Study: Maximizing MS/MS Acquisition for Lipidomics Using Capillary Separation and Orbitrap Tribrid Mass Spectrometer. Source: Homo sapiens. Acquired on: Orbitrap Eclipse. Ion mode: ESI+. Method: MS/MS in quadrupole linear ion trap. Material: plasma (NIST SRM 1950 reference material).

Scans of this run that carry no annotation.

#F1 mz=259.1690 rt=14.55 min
m/z | Height [%]
56.9860 | 80
81.0390 | 34
95.1250 | 35
99.0391 | 37
101.0530 | 38
105.0860 | 29
108.9720 | 29
123.1271 | 36
129.0840 | 69
133.0791 | 36
135.1460 | 42
143.0690 | 35
147.0131 | 37
159.0830 | 60
173.1030 | 69
175.0181 | 52
203.0110 | 100
241.0701 | 62

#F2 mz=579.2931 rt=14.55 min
m/z | Height [%]
81.0411 | 6
95.0240 | 7
99.0061 | 8
133.0690 | 100
145.0960 | 6
154.9260 | 28
184.1890 | 8
264.0701 | 7
279.1010 | 37
317.0230 | 8
334.6890 | 6
336.9440 | 11
338.3370 | 27
346.1530 | 20
411.0810 | 19
411.4240 | 12
524.2010 | 23
562.4530 | 10

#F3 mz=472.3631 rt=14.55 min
m/z | Height [%]
71.0360 | 8
74.0460 | 13
88.0780 | 11
102.0791 | 15
109.0920 | 21
119.0640 | 31
120.0960 | 9
123.0901 | 10
127.1090 | 100
133.0240 | 16
149.0530 | 7
153.0040 | 6
174.1680 | 8
209.1431 | 7
234.1871 | 6
257.9861 | 10
454.2620 | 14
455.2710 | 7

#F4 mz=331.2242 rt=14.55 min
m/z | Height [%]
54.9190 | 5
56.9961 | 7
81.0530 | 7
91.0441 | 6
95.0940 | 5
98.9950 | 58
108.0311 | 16
109.0540 | 6
110.9991 | 5
148.9820 | 8
161.0780 | 6
163.1750 | 5
175.0650 | 5
176.9730 | 5
268.3180 | 13
271.1591 | 11
313.1760 | 12
331.2220 | 100

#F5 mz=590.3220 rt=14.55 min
m/z | Height [%]
71.0530 | 7
86.0990 | 26
88.9600 | 24
104.0381 | 6
119.1051 | 8
133.0540 | 18
146.9990 | 45
165.0040 | 5
175.0691 | 4
177.1700 | 13
209.0960 | 5
291.1390 | 17
314.1411 | 6
385.1590 | 13
407.2810 | 35
449.3080 | 4
531.2670 | 100
573.4050 | 6

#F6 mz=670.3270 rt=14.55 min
m/z | Height [%]
523.2860 | 10
524.1691 | 22
525.3260 | 3
526.1450 | 17
541.1381 | 4
542.2330 | 9
579.2720 | 14
580.2681 | 90
580.8140 | 4
581.2551 | 8
581.9360 | 3
582.3310 | 38
597.2990 | 14
598.2711 | 82
608.2681 | 3
636.3550 | 72
653.2870 | 4
654.3331 | 100

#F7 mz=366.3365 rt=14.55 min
m/z | Height [%]
56.9480 | 8
66.9820 | 6
69.0311 | 6
71.0250 | 6
81.0210 | 12
83.0160 | 4
85.0540 | 10
88.0751 | 7
89.0260 | 4
101.0061 | 6
109.0040 | 6
123.0440 | 4
133.0020 | 4
137.1240 | 4
149.0360 | 7
307.2791 | 100
348.0851 | 3
349.2010 | 5

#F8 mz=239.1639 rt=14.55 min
m/z | Height [%]
56.9801 | 33
73.0200 | 19
81.0250 | 13
84.9980 | 10
89.0350 | 14
91.0050 | 39
95.0451 | 20
105.0590 | 27
109.0750 | 19
119.0461 | 33
123.0991 | 21
133.1340 | 13
161.1560 | 11
165.0690 | 11
179.1261 | 100
183.0200 | 18
193.1290 | 20
221.1261 | 57

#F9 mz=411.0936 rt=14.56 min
m/z | Height [%]
56.9391 | 23
58.9641 | 28
71.0400 | 28
86.9641 | 33
88.1091 | 48
89.0220 | 32
100.1190 | 71
101.9961 | 20
111.0461 | 17
121.0580 | 18
133.1490 | 100
142.0231 | 17
160.9400 | 21
184.0310 | 76
209.9220 | 19
306.1210 | 24
379.0311 | 18
394.2790 | 29

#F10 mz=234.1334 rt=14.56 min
m/z | Height [%]
55.0150 | 14
56.9770 | 15
69.0130 | 8
71.0730 | 8
82.9580 | 15
89.0311 | 8
99.0430 | 14
101.0441 | 15
111.0850 | 57
122.1490 | 6
129.1060 | 12
155.0390 | 74
173.0500 | 92
174.0901 | 6
199.0031 | 12
216.2300 | 7
217.0600 | 100
218.0591 | 8

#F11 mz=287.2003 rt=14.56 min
m/z | Height [%]
56.9650 | 67
68.9861 | 76
80.9950 | 36
82.9990 | 39
85.0100 | 36
95.0381 | 57
99.0530 | 99
109.0900 | 48
111.0840 | 100
123.1000 | 35
161.1180 | 49
173.0931 | 39
175.0850 | 70
213.0310 | 51
227.1290 | 50
231.0810 | 59
241.2640 | 61
269.1910 | 94

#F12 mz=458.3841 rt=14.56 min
m/z | Height [%]
71.0470 | 16
88.1020 | 15
88.9920 | 16
102.1020 | 12
109.1280 | 22
119.0740 | 27
121.0031 | 12
127.1571 | 100
133.1280 | 23
146.8540 | 9
153.0560 | 16
164.9861 | 10
181.0580 | 28
185.1190 | 9
199.0661 | 12
203.0871 | 44
209.1080 | 9
315.1941 | 9

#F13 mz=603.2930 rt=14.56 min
m/z | Height [%]
71.0270 | 30
87.0001 | 25
89.0230 | 38
99.0270 | 41
121.0291 | 24
123.1321 | 25
133.0431 | 97
144.9801 | 28
146.9270 | 26
149.0981 | 22
155.1021 | 26
189.1770 | 43
203.0900 | 22
287.1740 | 100
316.8480 | 25
322.9290 | 23
361.2910 | 43
585.3881 | 27

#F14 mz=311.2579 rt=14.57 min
m/z | Height [%]
56.9961 | 6
69.0440 | 8
72.9980 | 9
81.1040 | 8
83.0110 | 9
85.0170 | 5
91.0570 | 31
95.1001 | 9
97.1021 | 9
123.0790 | 8
135.0380 | 5
221.0720 | 87
224.9991 | 53
227.0170 | 9
238.2560 | 5
239.1160 | 100
275.1230 | 6
293.2100 | 18

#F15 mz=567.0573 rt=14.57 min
m/z | Height [%]
61.9341 | 14
133.0260 | 15
183.9940 | 17
202.0261 | 11
277.1490 | 15
284.1240 | 13
339.0831 | 12
454.9450 | 19
507.1281 | 14
507.7200 | 67
508.1161 | 95
510.4971 | 13
511.1861 | 28
526.4551 | 16
531.1890 | 19
540.4641 | 26
549.2820 | 15
550.0891 | 100

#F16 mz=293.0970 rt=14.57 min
m/z | Height [%]
57.0050 | 29
101.0780 | 9
123.0061 | 38
124.0680 | 25
149.0310 | 6
150.1330 | 5
157.0010 | 8
161.0630 | 44
164.8770 | 19
175.1030 | 11
178.9320 | 11
198.0560 | 6
203.1611 | 44
219.1430 | 5
221.1140 | 100
238.1660 | 5
276.2480 | 5
277.0191 | 5

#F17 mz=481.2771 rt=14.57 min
m/z | Height [%]
56.8901 | 5
85.1110 | 9
88.9900 | 7
104.1190 | 3
104.9791 | 3
120.9770 | 3
123.0920 | 3
133.0560 | 10
177.0720 | 4
183.9420 | 6
209.0830 | 3
241.1451 | 3
301.0650 | 3
333.1671 | 4
407.2671 | 3
435.2131 | 4
463.2530 | 14
481.2840 | 100

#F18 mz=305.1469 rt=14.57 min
m/z | Height [%]
56.9520 | 16
69.0430 | 10
81.0931 | 13
95.0190 | 16
109.0800 | 23
111.1040 | 13
112.1440 | 10
121.1050 | 12
123.1580 | 16
135.1360 | 15
163.9850 | 26
165.0710 | 11
189.0630 | 10
245.2600 | 11
259.1301 | 11
269.2020 | 12
287.1650 | 32
305.1430 | 100

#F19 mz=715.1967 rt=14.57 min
m/z | Height [%]
110.9480 | 5
121.0700 | 100
183.0200 | 4
201.0921 | 11
215.8180 | 6
228.0600 | 5
275.1561 | 5
298.0041 | 4
328.1871 | 5
355.3381 | 3
393.7290 | 4
400.8870 | 4
401.1890 | 6
487.3110 | 4
490.0230 | 3
577.3180 | 5
697.1591 | 36
697.6650 | 7

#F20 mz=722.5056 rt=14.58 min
m/z | Height [%]
70.9690 | 16
87.0030 | 19
89.0740 | 84
114.9301 | 8
120.9450 | 9
130.9830 | 14
133.0690 | 100
164.9340 | 11
177.1340 | 25
184.1120 | 69
191.0551 | 8
222.0510 | 12
235.1300 | 12
291.2450 | 57
335.2401 | 15
530.2480 | 8
663.2670 | 7
705.4481 | 11

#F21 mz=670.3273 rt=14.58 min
m/z | Height [%]
313.1991 | 4
490.4450 | 4
524.3180 | 6
525.2200 | 34
527.2370 | 8
565.2560 | 14
580.3340 | 17
581.2971 | 87
582.5710 | 4
583.1890 | 28
583.5370 | 11
598.2070 | 15
599.2230 | 88
599.8120 | 4
621.2850 | 10
637.3560 | 59
655.3950 | 100
655.9091 | 7

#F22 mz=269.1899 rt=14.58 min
m/z | Height [%]
54.9431 | 36
56.9861 | 26
69.0570 | 32
71.0250 | 9
81.0640 | 17
83.1120 | 21
85.0630 | 9
95.0940 | 20
97.0971 | 16
99.0270 | 100
109.0960 | 26
111.0880 | 12
121.0470 | 13
123.0711 | 17
135.1361 | 14
149.0901 | 8
213.0970 | 29
227.0760 | 9

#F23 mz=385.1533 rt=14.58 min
m/z | Height [%]
72.9550 | 27
91.0171 | 29
149.0540 | 37
167.0070 | 27
168.9210 | 19
221.0310 | 19
223.0860 | 35
225.1010 | 68
226.0661 | 27
226.9760 | 100
228.9490 | 19
240.1270 | 19
240.9980 | 47
299.0350 | 31
301.0660 | 33
313.0440 | 27
331.1310 | 70
369.1461 | 24

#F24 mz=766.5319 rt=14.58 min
m/z | Height [%]
71.0480 | 15
86.9891 | 14
89.0230 | 100
121.0780 | 35
131.1650 | 16
133.1020 | 86
149.0980 | 15
176.9841 | 47
184.0850 | 18
209.1211 | 25
211.1090 | 16
221.0830 | 18
247.1920 | 22
273.0850 | 13
279.1481 | 11
291.1131 | 54
365.0891 | 13
656.2720 | 20

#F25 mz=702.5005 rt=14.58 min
m/z | Height [%]
85.1200 | 4
87.0480 | 11
88.9890 | 21
133.0141 | 15
149.0791 | 6
177.0560 | 6
184.0811 | 4
222.9981 | 8
227.2000 | 100
228.9231 | 4
239.1780 | 4
241.0430 | 6
300.9441 | 6
302.9380 | 4
355.0410 | 4
357.2830 | 4
559.4061 | 5
685.7470 | 4

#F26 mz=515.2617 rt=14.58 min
m/z | Height [%]
71.0510 | 7
81.0070 | 10
88.1180 | 7
88.9970 | 16
100.0461 | 20
101.0331 | 5
119.0561 | 7
121.0410 | 9
127.0130 | 8
133.0410 | 10
170.0390 | 19
210.0620 | 11
233.2600 | 8
250.0110 | 6
277.2341 | 8
345.0790 | 8
497.2241 | 6
515.2620 | 100

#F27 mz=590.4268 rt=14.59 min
m/z | Height [%]
71.0330 | 8
86.0960 | 22
88.1140 | 6
89.0500 | 24
98.9570 | 7
119.0741 | 7
133.0220 | 34
146.9530 | 50
165.0841 | 8
177.1471 | 8
209.1360 | 7
247.1350 | 9
385.2491 | 27
407.3330 | 46
449.5150 | 10
530.8760 | 7
531.2731 | 100
573.4340 | 15

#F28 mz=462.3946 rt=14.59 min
m/z | Height [%]
72.9900 | 15
90.9780 | 12
101.9890 | 2
149.0470 | 8
167.0500 | 8
223.0870 | 3
225.0320 | 6
305.2430 | 2
322.3110 | 3
324.9270 | 3
341.0391 | 21
342.9370 | 5
358.4420 | 7
359.0400 | 100
362.2671 | 15
429.0630 | 36
444.9410 | 5
445.3830 | 2

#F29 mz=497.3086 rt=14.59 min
m/z | Height [%]
83.0390 | 4
104.0950 | 13
113.0881 | 6
119.0470 | 4
123.1230 | 6
133.0710 | 8
135.0830 | 4
147.1750 | 4
184.0470 | 100
185.0340 | 42
186.0421 | 18
280.9750 | 4
437.0461 | 9
437.4080 | 33
445.0121 | 4
451.2280 | 7
461.3080 | 4
479.4450 | 8

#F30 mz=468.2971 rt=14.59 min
m/z | Height [%]
59.9911 | 2
86.0611 | 6
87.1171 | 2
105.1421 | 24
184.0320 | 100
185.0170 | 33
258.1341 | 2
259.0010 | 1
285.1660 | 2
286.2210 | 5
392.1310 | 1
451.3221 | 19

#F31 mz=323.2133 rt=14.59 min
m/z | Height [%]
56.9981 | 21
66.9041 | 8
69.0090 | 14
81.0431 | 21
85.0140 | 11
97.0670 | 9
98.8921 | 12
105.0190 | 9
106.9830 | 14
119.1360 | 8
121.0450 | 14
123.1021 | 19
135.0971 | 10
137.0740 | 13
211.0950 | 15
263.2750 | 8
266.9911 | 100
305.1000 | 22

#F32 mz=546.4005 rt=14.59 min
m/z | Height [%]
85.1041 | 13
87.0571 | 13
88.0700 | 20
89.0390 | 52
102.0720 | 23
119.0581 | 92
120.0040 | 36
121.1540 | 13
133.0990 | 55
165.0721 | 13
184.0791 | 100
184.9921 | 19
209.1700 | 18
291.1760 | 37
317.2350 | 14
335.1771 | 13
403.3441 | 18
529.4921 | 14

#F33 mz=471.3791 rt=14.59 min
m/z | Height [%]
71.0281 | 19
89.0051 | 65
102.1020 | 20
104.1350 | 74
105.1011 | 45
119.0560 | 100
121.0990 | 31
133.1290 | 73
165.0921 | 29
183.9310 | 78
185.0310 | 42
186.1060 | 51
187.1241 | 19
233.1040 | 27
277.2680 | 50
339.3150 | 23
371.3130 | 25
453.3480 | 74

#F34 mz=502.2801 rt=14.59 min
m/z | Height [%]
56.9170 | 3
71.0000 | 7
73.9771 | 3
88.0800 | 100
88.9270 | 6
103.0850 | 6
119.0360 | 17
121.1110 | 8
123.0820 | 4
133.0710 | 7
135.0441 | 5
147.1121 | 3
247.1220 | 3
291.1250 | 4
359.2260 | 4
361.2851 | 4
443.0210 | 4
467.1340 | 3

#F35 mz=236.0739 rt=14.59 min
m/z | Height [%]
55.9470 | 8
56.8931 | 33
57.9170 | 12
76.9941 | 14
91.9970 | 5
95.1040 | 46
96.0781 | 5
103.9950 | 9
105.0100 | 9
133.0800 | 8
133.9820 | 4
135.0470 | 5
141.0081 | 56
158.9801 | 5
179.1940 | 6
180.1240 | 29
218.1340 | 5
218.9630 | 100

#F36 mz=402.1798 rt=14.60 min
m/z | Height [%]
71.0151 | 16
99.0380 | 100
100.0731 | 31
111.0050 | 17
125.1080 | 39
129.0361 | 20
148.9951 | 46
166.9340 | 19
185.0441 | 26
221.0890 | 23
222.0560 | 35
225.0950 | 51
226.0520 | 44
239.0701 | 27
240.1781 | 40
296.0830 | 43
300.0830 | 18
314.0790 | 24

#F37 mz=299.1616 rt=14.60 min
m/z | Height [%]
54.9911 | 26
56.9481 | 63
68.9371 | 38
70.9990 | 26
81.0200 | 67
83.0581 | 66
95.0920 | 93
97.0000 | 58
109.0990 | 73
123.1060 | 39
133.0780 | 33
155.0440 | 21
211.0920 | 38
253.2101 | 92
269.1840 | 20
281.1530 | 100
283.0640 | 48
285.0410 | 31

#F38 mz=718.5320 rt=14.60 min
m/z | Height [%]
71.0140 | 31
85.0790 | 48
87.0421 | 22
89.0810 | 100
123.0671 | 18
130.9601 | 12
133.1490 | 89
175.0740 | 14
177.0950 | 16
184.0611 | 17
201.9621 | 18
220.9710 | 14
285.2360 | 30
375.7700 | 20
476.7990 | 14
503.2780 | 13
567.9650 | 37
634.9380 | 12

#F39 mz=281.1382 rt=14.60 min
m/z | Height [%]
54.9631 | 43
56.9571 | 69
67.0841 | 36
69.0850 | 77
71.0561 | 32
73.0240 | 45
81.0560 | 75
83.0151 | 71
85.0730 | 31
91.0800 | 33
95.0561 | 100
97.0780 | 63
107.1020 | 37
123.0870 | 43
135.0571 | 54
263.2191 | 31
265.0410 | 50
266.9880 | 73

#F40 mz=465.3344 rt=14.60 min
m/z | Height [%]
88.0630 | 27
89.0490 | 24
95.1220 | 29
132.9430 | 25
141.1351 | 41
155.9801 | 23
195.1950 | 23
285.3160 | 26
335.2240 | 38
343.8770 | 26
360.8980 | 36
361.2551 | 26
361.8170 | 65
362.2350 | 34
385.3290 | 100
429.3951 | 23
432.0951 | 35
447.2981 | 96

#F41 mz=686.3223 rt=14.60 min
m/z | Height [%]
119.1381 | 3
159.0450 | 3
174.2150 | 4
359.0850 | 3
360.9001 | 2
393.1620 | 5
449.1660 | 2
509.1910 | 26
525.1880 | 3
539.1620 | 7
565.2550 | 100
566.2350 | 9
581.1940 | 5
595.2410 | 10
613.2350 | 40
621.3441 | 48
622.2750 | 2
669.3490 | 44

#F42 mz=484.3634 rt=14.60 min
m/z | Height [%]
56.9751 | 16
71.0490 | 17
85.1030 | 26
88.0601 | 10
88.9331 | 55
102.1251 | 20
133.0870 | 63
177.1400 | 19
184.0320 | 10
202.1140 | 31
216.0441 | 17
284.3390 | 100
285.2510 | 26
327.1520 | 24
335.2511 | 20
335.7450 | 12
413.1360 | 30
467.4571 | 18

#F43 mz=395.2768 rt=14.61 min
m/z | Height [%]
56.9600 | 11
74.0520 | 11
86.9480 | 10
88.1100 | 15
88.9651 | 95
101.0601 | 28
101.9850 | 14
107.0910 | 10
133.1300 | 100
150.9840 | 19
176.9730 | 29
195.1260 | 14
239.2101 | 75
284.1021 | 10
340.1251 | 18
349.1750 | 13
378.2510 | 22
379.1940 | 17

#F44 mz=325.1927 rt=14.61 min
m/z | Height [%]
56.9491 | 14
68.9500 | 4
81.0171 | 4
85.1120 | 3
95.0320 | 5
97.0230 | 3
99.0870 | 3
109.1381 | 6
120.9270 | 2
123.0710 | 4
149.1270 | 3
163.1560 | 3
213.0820 | 29
268.7020 | 3
269.1281 | 100
289.2450 | 3
307.0620 | 6
307.3730 | 5

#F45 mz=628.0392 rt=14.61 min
m/z | Height [%]
149.9351 | 43
222.0410 | 43
222.9770 | 33
225.0920 | 65
226.9600 | 40
239.0800 | 62
239.9240 | 42
241.0590 | 100
283.1320 | 33
296.9430 | 52
298.9330 | 32
300.9940 | 49
371.2140 | 53
452.1160 | 77
467.6911 | 32
520.7671 | 39
528.1780 | 35
611.0651 | 60

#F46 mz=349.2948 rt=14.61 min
m/z | Height [%]
57.0070 | 65
71.0400 | 64
81.0790 | 17
83.0760 | 22
85.0920 | 41
89.0211 | 22
95.1130 | 26
97.1040 | 16
109.1161 | 16
123.1330 | 22
133.0780 | 20
147.0640 | 100
149.0050 | 73
151.0630 | 21
205.0551 | 15
237.0380 | 19
289.2110 | 15
293.1300 | 22

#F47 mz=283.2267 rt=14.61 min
m/z | Height [%]
54.9081 | 10
57.0620 | 2
69.0451 | 2
81.0690 | 1
83.0551 | 2
88.1090 | 36
121.0960 | 1
142.1140 | 100
147.0870 | 1
265.2000 | 2

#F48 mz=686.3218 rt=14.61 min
m/z | Height [%]
158.9651 | 4
360.9731 | 4
393.1530 | 3
449.0981 | 4
509.1400 | 6
510.1330 | 18
540.0740 | 9
565.1190 | 9
565.4870 | 12
566.2670 | 100
567.2451 | 12
582.2560 | 7
596.2111 | 10
613.3520 | 6
614.2220 | 37
622.3580 | 63
623.3030 | 5
670.3240 | 49

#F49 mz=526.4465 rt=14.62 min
m/z | Height [%]
71.0700 | 12
85.0170 | 7
86.9491 | 11
89.0860 | 15
100.0610 | 18
102.1100 | 26
123.1351 | 9
133.1050 | 16
184.1150 | 22
227.0830 | 13
326.2810 | 33
366.3400 | 22
375.7071 | 13
385.3250 | 8
386.2570 | 15
426.3560 | 100
473.2950 | 10
509.2971 | 7

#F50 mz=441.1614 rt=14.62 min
m/z | Height [%]
56.9990 | 9
85.0350 | 9
89.0740 | 15
99.0310 | 100
102.1410 | 7
109.1230 | 4
119.1600 | 13
123.0610 | 5
127.1300 | 5
133.0500 | 16
165.0551 | 4
181.0741 | 7
184.1720 | 4
199.1330 | 4
329.1090 | 5
352.2050 | 34
381.1210 | 4
423.2491 | 11

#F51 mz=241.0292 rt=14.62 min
m/z | Height [%]
54.9691 | 53
56.9611 | 100
67.0230 | 27
68.9790 | 94
70.9571 | 36
81.0930 | 50
85.0530 | 36
93.1241 | 29
95.0751 | 64
96.9921 | 48
105.0120 | 39
109.0860 | 53
111.0340 | 46
123.0480 | 27
135.0410 | 32
149.0300 | 32
185.1410 | 54
223.1570 | 79

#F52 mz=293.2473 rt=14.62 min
m/z | Height [%]
56.9460 | 5
58.9411 | 3
71.0481 | 3
80.9361 | 4
84.9820 | 3
95.1160 | 4
101.0031 | 16
109.1330 | 5
121.1460 | 3
123.0760 | 100
135.0520 | 4
148.9651 | 15
165.0570 | 3
193.1041 | 3
196.9840 | 12
201.1080 | 3
257.0980 | 6
275.2621 | 6

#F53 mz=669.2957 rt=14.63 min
m/z | Height [%]
119.0461 | 6
159.0150 | 8
174.1180 | 10
327.1000 | 12
336.9720 | 9
383.0460 | 6
393.1010 | 15
433.0850 | 8
509.1371 | 42
525.1880 | 6
539.1510 | 6
557.2390 | 33
565.2510 | 100
566.2230 | 26
581.2841 | 8
595.2490 | 7
613.2421 | 53
621.3391 | 18

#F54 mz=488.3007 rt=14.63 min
m/z | Height [%]
57.0160 | 13
71.0831 | 27
74.0790 | 37
89.1240 | 80
119.0430 | 53
121.1050 | 39
133.1431 | 90
135.0400 | 16
147.0250 | 11
165.0710 | 62
177.0741 | 25
209.1210 | 29
233.1920 | 32
271.1570 | 12
277.2310 | 76
321.2461 | 10
359.2101 | 100
471.3130 | 58

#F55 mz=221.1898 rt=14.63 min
m/z | Height [%]
57.0331 | 11
72.9530 | 55
81.0450 | 3
91.0841 | 100
93.0831 | 4
95.0021 | 15
105.0910 | 5
109.0740 | 4
123.1120 | 4
133.0401 | 4
137.1080 | 11
143.0350 | 7
151.0560 | 4
161.0461 | 9
165.0540 | 12
175.0611 | 3
179.1131 | 13
193.1350 | 4

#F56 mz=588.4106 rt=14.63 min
m/z | Height [%]
83.1021 | 28
85.0401 | 23
86.9920 | 18
88.9260 | 100
120.9610 | 14
133.0280 | 87
136.9640 | 14
165.0871 | 23
177.1310 | 43
178.1050 | 12
209.0461 | 12
211.0950 | 13
235.2811 | 16
245.2300 | 22
289.1830 | 68
317.7251 | 12
447.0260 | 24
571.3580 | 35

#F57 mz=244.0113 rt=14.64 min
m/z | Height [%]
54.9491 | 75
68.9830 | 3
73.0430 | 29
81.0230 | 3
83.0960 | 100
84.9770 | 9
102.0021 | 5
102.9580 | 4
107.0180 | 3
111.9950 | 9
129.9450 | 6
131.9280 | 5
144.0840 | 4
159.8690 | 23
162.0470 | 5
187.9921 | 7
216.0520 | 14
225.9940 | 6

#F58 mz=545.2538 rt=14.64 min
m/z | Height [%]
90.8600 | 2
104.0691 | 3
105.1360 | 2
110.9810 | 2
119.0751 | 100
121.0570 | 1
133.0260 | 13
135.0380 | 1
147.0231 | 2
184.0370 | 9
185.0730 | 3
191.1990 | 1
235.1761 | 1
263.0830 | 1
277.2570 | 1
285.0270 | 1
485.3411 | 2
527.3260 | 2

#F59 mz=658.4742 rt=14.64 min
m/z | Height [%]
71.0530 | 2
85.0761 | 3
87.0391 | 6
89.0420 | 20
99.0281 | 2
101.1210 | 2
115.1471 | 2
117.0021 | 2
133.0800 | 18
177.1060 | 9
180.9040 | 1
227.2401 | 100
233.9390 | 2
309.2081 | 1
515.2930 | 1
531.2841 | 5
624.7170 | 1
641.4960 | 4

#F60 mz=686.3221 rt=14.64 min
m/z | Height [%]
85.0200 | 6
87.0630 | 9
89.1001 | 96
131.1030 | 6
133.1181 | 100
175.2050 | 6
177.0571 | 27
221.1691 | 6
239.1081 | 4
503.3181 | 27
503.8541 | 4
566.1400 | 8
567.2860 | 41
597.1440 | 6
614.1031 | 6
615.1921 | 14
623.3340 | 25
671.3441 | 17

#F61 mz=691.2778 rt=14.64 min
m/z | Height [%]
89.0111 | 2
102.0561 | 2
123.9880 | 2
132.9220 | 2
170.0571 | 2
184.1871 | 2
212.1771 | 2
361.0231 | 2
401.2000 | 2
442.9071 | 2
471.1901 | 8
510.9600 | 2
565.1930 | 2
643.2740 | 23
643.6741 | 6
644.3420 | 100
661.2390 | 7
673.4020 | 3

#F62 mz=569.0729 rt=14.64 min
m/z | Height [%]
59.9740 | 1
86.1201 | 3
104.0431 | 2
125.0351 | 1
184.0800 | 100
185.0500 | 25
489.9400 | 3
534.0380 | 2
551.3300 | 2

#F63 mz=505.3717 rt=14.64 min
m/z | Height [%]
58.9440 | 20
86.9570 | 21
89.1221 | 8
121.0210 | 26
123.0920 | 30
133.0431 | 9
138.0790 | 42
150.9830 | 7
164.9040 | 7
168.0960 | 33
217.0850 | 7
405.3050 | 7
408.1871 | 12
411.0300 | 11
445.3641 | 9
459.2791 | 8
469.3410 | 100
487.2760 | 7

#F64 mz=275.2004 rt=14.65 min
m/z | Height [%]
81.0090 | 6
85.1050 | 7
95.1190 | 10
105.0260 | 100
107.1140 | 6
123.1110 | 7
133.0251 | 8
135.0030 | 5
147.0790 | 7
149.1070 | 8
151.0740 | 5
161.1001 | 7
186.9810 | 5
197.0600 | 48
201.1671 | 5
215.1120 | 5
219.1060 | 7
257.1631 | 31

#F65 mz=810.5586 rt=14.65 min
m/z | Height [%]
71.0270 | 31
85.1151 | 23
87.0140 | 42
88.9861 | 100
121.1120 | 22
131.0530 | 16
132.9820 | 82
142.1740 | 17
147.0940 | 18
149.0240 | 25
165.0490 | 19
175.0040 | 38
177.1611 | 16
184.0350 | 60
247.2920 | 45
335.2291 | 46
428.7930 | 19
659.7990 | 18

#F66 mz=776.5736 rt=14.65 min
m/z | Height [%]
71.0610 | 17
83.1061 | 10
85.1030 | 35
87.0020 | 9
88.9530 | 100
99.0970 | 9
101.0520 | 10
133.1150 | 65
160.8650 | 13
177.1090 | 13
200.9591 | 21
205.2580 | 8
401.0200 | 9
503.2440 | 12
527.3040 | 8
568.7911 | 20
590.5090 | 9
716.2900 | 9

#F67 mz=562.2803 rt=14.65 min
m/z | Height [%]
84.9510 | 1
89.0080 | 2
102.1250 | 2
104.0801 | 2
111.0890 | 2
115.0950 | 2
119.0751 | 100
129.0251 | 2
133.0540 | 16
146.8740 | 4
201.1320 | 1
263.1080 | 4
269.1560 | 1
313.2050 | 4
313.6660 | 2
411.0790 | 5
545.2401 | 4
545.5450 | 2

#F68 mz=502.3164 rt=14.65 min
m/z | Height [%]
70.9220 | 8
85.0460 | 4
88.0281 | 100
89.0660 | 6
119.0581 | 20
133.0320 | 5
135.0861 | 4
165.0140 | 8
177.0371 | 5
209.1340 | 6
281.0910 | 4
291.1111 | 5
315.3281 | 4
359.2521 | 5
361.1671 | 11
370.2391 | 5
484.3151 | 5
485.2530 | 5

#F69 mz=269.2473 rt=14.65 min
m/z | Height [%]
54.9460 | 44
56.9390 | 97
69.0140 | 62
71.0140 | 54
83.0391 | 55
88.0790 | 47
90.9801 | 29
95.0320 | 45
96.0581 | 30
99.0250 | 100
99.9810 | 53
109.0200 | 43
123.0491 | 31
158.0680 | 59
213.1941 | 29
214.0240 | 47
228.1500 | 32
253.1590 | 32

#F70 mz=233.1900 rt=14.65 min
m/z | Height [%]
56.9930 | 25
58.9750 | 10
80.9511 | 9
105.0560 | 9
107.0200 | 12
109.0870 | 10
121.1080 | 16
133.0520 | 8
135.0880 | 12
144.9910 | 9
149.0900 | 13
159.0510 | 9
163.0350 | 11
173.0720 | 7
177.0960 | 18
187.0860 | 9
215.0200 | 7
233.1880 | 100

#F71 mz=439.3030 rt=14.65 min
m/z | Height [%]
56.9841 | 30
71.0271 | 38
83.0640 | 8
84.9921 | 62
88.0130 | 16
88.9681 | 100
97.0351 | 9
118.9690 | 9
121.0460 | 10
123.1600 | 9
133.0650 | 81
141.1361 | 11
149.0361 | 9
163.1021 | 9
177.0620 | 21
183.9710 | 15
283.2040 | 23
423.2801 | 33

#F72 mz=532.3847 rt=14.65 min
m/z | Height [%]
71.1030 | 28
89.0511 | 90
119.1131 | 20
133.0401 | 100
134.0921 | 29
148.9550 | 21
164.9641 | 35
166.9400 | 20
177.1060 | 33
221.0461 | 43
225.1140 | 55
233.1290 | 23
234.1391 | 31
239.0220 | 58
277.1720 | 42
278.1970 | 82
404.2180 | 47
516.2930 | 50

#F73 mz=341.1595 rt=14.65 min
m/z | Height [%]
66.9840 | 65
68.9730 | 10
72.9781 | 97
81.0070 | 12
84.9850 | 32
91.0881 | 100
95.0490 | 29
99.0380 | 40
109.0000 | 17
112.9690 | 36
123.1290 | 8
131.0570 | 12
185.0091 | 10
227.1051 | 10
241.0811 | 17
285.1610 | 35
323.2720 | 9
325.0090 | 38

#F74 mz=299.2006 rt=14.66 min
m/z | Height [%]
54.9291 | 27
56.9680 | 45
66.9710 | 22
69.0410 | 42
71.0790 | 23
80.9821 | 51
83.0320 | 57
95.0170 | 75
97.1031 | 45
109.1070 | 47
111.1510 | 20
123.0380 | 34
133.1150 | 18
211.0930 | 31
253.1570 | 60
281.1201 | 100
283.0820 | 43
284.9731 | 32
